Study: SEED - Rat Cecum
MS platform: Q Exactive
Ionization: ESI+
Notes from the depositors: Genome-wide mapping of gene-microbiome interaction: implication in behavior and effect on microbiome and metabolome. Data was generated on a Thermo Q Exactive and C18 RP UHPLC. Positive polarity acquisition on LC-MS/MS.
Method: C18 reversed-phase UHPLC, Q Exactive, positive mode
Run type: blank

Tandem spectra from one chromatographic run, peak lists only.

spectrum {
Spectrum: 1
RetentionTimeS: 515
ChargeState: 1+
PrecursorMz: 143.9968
# MZ|Relative
78.9972|51
84.9598|999
97.0077|128
102.0128|46
102.9702|148
120.0236|437
120.9806|46
121.9664|77
122.0193|525
}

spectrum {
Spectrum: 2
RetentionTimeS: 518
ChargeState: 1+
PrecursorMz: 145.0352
# MZ|Relative
84.9598|145
97.0074|70
102.9700|33
104.0088|39
121.9662|115
122.0192|999
}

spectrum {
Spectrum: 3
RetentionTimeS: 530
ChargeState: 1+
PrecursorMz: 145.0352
# MZ|Relative
84.9598|155
97.0077|70
121.9660|111
122.0192|999
}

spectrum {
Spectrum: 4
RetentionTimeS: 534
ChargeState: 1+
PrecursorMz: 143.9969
# MZ|Relative
56.9654|20
78.9973|25
84.9598|999
97.0075|160
102.0131|43
102.9702|187
120.0236|544
120.9807|53
121.9661|84
122.0192|668
}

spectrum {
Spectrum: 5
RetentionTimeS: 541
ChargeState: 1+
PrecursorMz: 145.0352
# MZ|Relative
84.9597|173
97.0074|69
104.0085|36
121.9664|118
122.0192|999
}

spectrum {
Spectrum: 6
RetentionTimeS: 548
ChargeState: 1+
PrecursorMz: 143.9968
# MZ|Relative
78.9975|35
84.9598|999
97.0076|170
102.0135|40
102.9703|188
120.0235|500
120.9805|63
121.9662|78
122.0192|509
}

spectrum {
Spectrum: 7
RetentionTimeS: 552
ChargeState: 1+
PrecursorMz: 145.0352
# MZ|Relative
62.9294|30
84.9598|157
97.0076|78
104.0086|27
121.9661|126
122.0192|999
}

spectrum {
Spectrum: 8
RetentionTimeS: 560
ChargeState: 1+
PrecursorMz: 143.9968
# MZ|Relative
78.9973|27
84.9598|999
97.0076|151
102.0130|44
102.9703|174
120.0235|443
121.9660|83
122.0192|709
}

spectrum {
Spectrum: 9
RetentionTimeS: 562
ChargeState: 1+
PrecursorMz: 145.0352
# MZ|Relative
84.9597|167
97.0076|79
102.9704|33
121.9660|137
122.0191|999
}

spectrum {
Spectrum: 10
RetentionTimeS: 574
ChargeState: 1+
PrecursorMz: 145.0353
# MZ|Relative
84.9597|164
97.0077|82
102.9705|34
121.9660|107
122.0192|999
}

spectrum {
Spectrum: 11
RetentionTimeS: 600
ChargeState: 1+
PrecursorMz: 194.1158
# MZ|Relative
58.0656|144
70.9421|15
71.9521|154
107.0488|11
111.9682|96
112.9783|69
129.9789|45
130.9890|70
135.0439|523
194.1169|999
}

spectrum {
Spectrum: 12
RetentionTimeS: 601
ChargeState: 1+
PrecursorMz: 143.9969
# MZ|Relative
60.9581|95
62.9295|135
70.0129|22
78.9974|60
79.0182|123
84.9597|590
88.0231|94
97.0075|181
102.0128|65
102.9700|105
103.9557|95
104.0085|22
120.0236|506
121.9661|819
122.0191|999
}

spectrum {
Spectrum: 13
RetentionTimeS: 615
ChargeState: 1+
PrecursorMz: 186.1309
# MZ|Relative
88.0216|295
93.0366|221
120.9648|183
121.9660|252
122.9645|999
163.1148|197
186.1278|764
}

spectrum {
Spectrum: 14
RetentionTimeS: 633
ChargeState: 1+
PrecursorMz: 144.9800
# MZ|Relative
62.9294|203
103.9556|131
121.9661|999
144.9821|41
}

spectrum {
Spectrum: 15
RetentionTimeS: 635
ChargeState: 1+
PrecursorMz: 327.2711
# MZ|Relative
77.0054|304
95.0159|999
262.8780|68
327.2726|208
}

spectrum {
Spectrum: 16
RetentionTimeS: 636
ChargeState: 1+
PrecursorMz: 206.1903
# MZ|Relative
72.9375|41
113.9637|376
114.9650|160
115.9641|483
116.0525|16
116.9728|10
122.0961|12
131.9743|146
132.9772|71
133.9744|129
134.0966|20
135.1043|14
148.1120|16
154.9905|36
155.9933|16
156.9901|11
162.1275|19
163.1355|16
165.9911|19
184.0009|33
206.1904|999
}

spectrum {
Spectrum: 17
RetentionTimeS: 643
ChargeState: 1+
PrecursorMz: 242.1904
# MZ|Relative
241.1709|216
242.1531|46
242.1911|999
242.2478|63
}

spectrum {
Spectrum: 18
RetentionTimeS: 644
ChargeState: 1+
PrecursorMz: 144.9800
# MZ|Relative
62.9294|184
103.9555|136
121.9661|999
144.9820|45
}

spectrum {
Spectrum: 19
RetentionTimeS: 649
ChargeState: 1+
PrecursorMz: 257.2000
# MZ|Relative
217.2002|46
257.2014|999
}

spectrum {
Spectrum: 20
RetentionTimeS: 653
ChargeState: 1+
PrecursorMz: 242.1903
# MZ|Relative
77.9986|51
92.0271|55
118.0901|55
174.1644|54
242.1909|999
}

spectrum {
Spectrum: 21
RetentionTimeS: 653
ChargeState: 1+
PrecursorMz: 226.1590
# MZ|Relative
91.0543|193
226.1593|999
}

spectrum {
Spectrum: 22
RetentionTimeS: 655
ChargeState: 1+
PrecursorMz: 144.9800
# MZ|Relative
62.9294|193
103.9555|131
121.9661|999
144.9822|44
}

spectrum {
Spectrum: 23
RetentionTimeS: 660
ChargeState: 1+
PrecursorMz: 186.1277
# MZ|Relative
88.0217|180
122.9644|229
123.9644|30
145.9803|36
186.1277|999
}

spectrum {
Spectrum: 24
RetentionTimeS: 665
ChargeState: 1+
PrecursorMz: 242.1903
# MZ|Relative
51.3683|60
52.2559|45
80.2394|53
101.2278|65
107.2682|66
197.8923|57
201.7169|72
242.1913|999
}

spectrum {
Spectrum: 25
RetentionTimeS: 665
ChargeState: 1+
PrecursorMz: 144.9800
# MZ|Relative
62.9294|211
103.9556|138
120.9648|26
121.9661|999
144.9821|42
}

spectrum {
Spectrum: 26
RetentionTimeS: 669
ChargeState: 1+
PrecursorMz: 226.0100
# MZ|Relative
100.9807|999
}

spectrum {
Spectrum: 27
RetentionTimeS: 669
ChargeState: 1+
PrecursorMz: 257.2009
# MZ|Relative
76.0436|49
151.9228|51
209.8759|58
257.2006|999
}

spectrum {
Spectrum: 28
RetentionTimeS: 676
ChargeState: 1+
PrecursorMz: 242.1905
# MZ|Relative
81.0519|59
142.0051|63
219.9867|74
242.1906|999
}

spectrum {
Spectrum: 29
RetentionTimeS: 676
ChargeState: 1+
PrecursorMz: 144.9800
# MZ|Relative
62.9294|178
103.9556|137
120.9649|33
121.9661|999
144.9821|44
}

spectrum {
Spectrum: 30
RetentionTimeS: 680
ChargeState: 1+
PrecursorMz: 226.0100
# MZ|Relative
91.0547|999
150.8858|650
}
